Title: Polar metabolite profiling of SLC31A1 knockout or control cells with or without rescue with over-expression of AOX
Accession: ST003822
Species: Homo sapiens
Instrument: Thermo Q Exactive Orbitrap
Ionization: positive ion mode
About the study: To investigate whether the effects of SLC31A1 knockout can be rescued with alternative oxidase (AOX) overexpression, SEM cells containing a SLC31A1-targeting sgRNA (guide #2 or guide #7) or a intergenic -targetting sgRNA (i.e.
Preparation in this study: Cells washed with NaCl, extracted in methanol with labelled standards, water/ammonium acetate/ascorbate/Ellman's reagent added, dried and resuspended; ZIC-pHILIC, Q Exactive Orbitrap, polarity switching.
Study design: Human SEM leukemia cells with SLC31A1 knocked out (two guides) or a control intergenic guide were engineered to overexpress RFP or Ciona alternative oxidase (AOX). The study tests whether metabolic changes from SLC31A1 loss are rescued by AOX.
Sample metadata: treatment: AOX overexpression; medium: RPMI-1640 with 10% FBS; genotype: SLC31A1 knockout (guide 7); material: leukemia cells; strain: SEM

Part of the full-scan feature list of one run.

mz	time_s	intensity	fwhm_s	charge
84.963	1085	4.7e5	10	-
844.767	1086	1.0e6	22	-
149.023	1091	4.0e5	624	-
128.915	1096	6.9e5	13	-
568.782	1098	6.2e5	12	-
356.855	1099	3.7e6	16	1
396.847	1099	2.1e6	15	-
462.820	1099	1.4e6	13	1
502.813	1099	7.8e5	10	-
440.837	1099	6.2e5	15	1
290.884	1101	7.1e6	16	1
418.855	1101	8.2e5	15	-
480.856	1101	6.1e5	15	1
502.839	1101	4.8e5	15	-
250.892	1102	9.4e6	18	1
334.873	1102	1.4e6	15	1
312.892	1102	8.5e5	17	1
542.858	1102	4.7e5	13	1
396.873	1102	4.6e5	13	-
228.910	1102	4.4e5	21	-
184.920	1104	4.5e6	24	-
224.913	1104	7.4e5	21	-
268.902	1104	6.7e5	18	-
144.927	1105	3.7e7	23	1
372.828	1105	1.5e6	23	1
412.821	1105	9.2e5	21	1
478.793	1105	6.1e5	21	-
434.829	1105	4.1e5	18	-
266.866	1107	4.4e6	21	1
78.956	1107	3.2e6	29	-
306.858	1107	2.9e6	23	1
350.847	1107	6.2e5	24	-
160.901	1111	1.6e7	23	1
200.894	1111	1.9e6	24	-
282.839	1111	1.5e6	20	1
428.795	1111	4.1e5	23	-
322.831	1113	1.0e6	20	-
388.803	1113	6.1e5	21	-
216.868	1113	4.2e5	18	-
176.875	1115	2.5e6	18	1
94.930	1115	1.5e6	21	-
128.954	1128	1.3e7	22	-
168.946	1130	1.4e6	25	1
380.873	1141	4.1e5	34	-
144.928	1158	2.7e6	28	-
160.901	1167	8.3e5	8	-
212.095	1199	4.9e5	98	-
